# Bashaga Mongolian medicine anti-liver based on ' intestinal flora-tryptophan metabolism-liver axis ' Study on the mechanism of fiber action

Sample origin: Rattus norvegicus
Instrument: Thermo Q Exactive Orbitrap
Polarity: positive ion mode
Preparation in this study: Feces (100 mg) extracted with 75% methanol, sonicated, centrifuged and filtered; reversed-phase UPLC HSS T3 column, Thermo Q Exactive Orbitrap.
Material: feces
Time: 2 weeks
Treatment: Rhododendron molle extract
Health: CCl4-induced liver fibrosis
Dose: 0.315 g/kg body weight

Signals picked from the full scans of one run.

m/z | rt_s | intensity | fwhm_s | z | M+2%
464.3731 | 580 | 4.9e5 | 15 | - | -
130.1638 | 580 | 3.1e5 | 49 | - | -
820.5974 | 582 | 2.1e6 | 11 | 1 | -
490.3607 | 582 | 1.2e6 | 11 | - | -
344.3156 | 582 | 1.1e6 | 9 | - | -
385.2553 | 582 | 8.8e5 | 9 | - | -
421.7940 | 582 | 7.7e5 | 9 | - | -
468.3786 | 582 | 7.0e5 | 13 | - | -
341.3048 | 582 | 5.7e5 | 9 | - | -
112.5198 | 582 | 5.0e5 | 21 | - | -
242.2475 | 582 | 4.1e5 | 9 | - | -
249.2574 | 582 | 4.0e5 | 9 | - | -
358.3310 | 582 | 3.6e5 | 13 | - | -
345.2037 | 582 | 2.9e5 | 21 | - | -
307.2266 | 582 | 2.3e5 | 13 | - | -
439.3203 | 584 | 1.5e6 | 13 | - | -
300.2892 | 584 | 1.0e6 | 6 | - | -
501.3385 | 584 | 9.1e5 | 13 | - | -
781.5278 | 584 | 6.3e5 | 11 | - | -
467.3129 | 584 | 6.0e5 | 11 | - | -
399.3603 | 584 | 5.0e5 | 24 | - | -
110.5220 | 584 | 5.0e5 | 19 | - | -
471.3095 | 584 | 4.6e5 | 13 | - | -
403.2459 | 584 | 3.3e5 | 26 | - | -
315.2891 | 584 | 3.2e5 | 9 | - | -
430.3759 | 584 | 3.0e5 | 41 | - | -
395.3310 | 584 | 2.7e5 | 19 | - | -
759.9976 | 584 | 2.5e5 | 19 | - | -
591.4607 | 584 | 2.4e5 | 30 | - | -
245.1898 | 586 | 2.6e6 | 15 | 1 | -
147.1168 | 586 | 2.0e6 | 11 | - | -
275.2368 | 586 | 1.6e6 | 9 | - | -
243.1742 | 586 | 1.6e6 | 6 | - | -
193.1587 | 586 | 1.4e6 | 11 | - | -
261.2211 | 586 | 1.2e6 | 13 | - | -
257.2261 | 586 | 1.2e6 | 11 | - | -
227.1792 | 586 | 1.1e6 | 9 | - | -
285.2211 | 586 | 1.1e6 | 9 | - | -
329.2834 | 586 | 9.3e5 | 9 | - | -
123.1170 | 586 | 8.9e5 | 11 | - | -
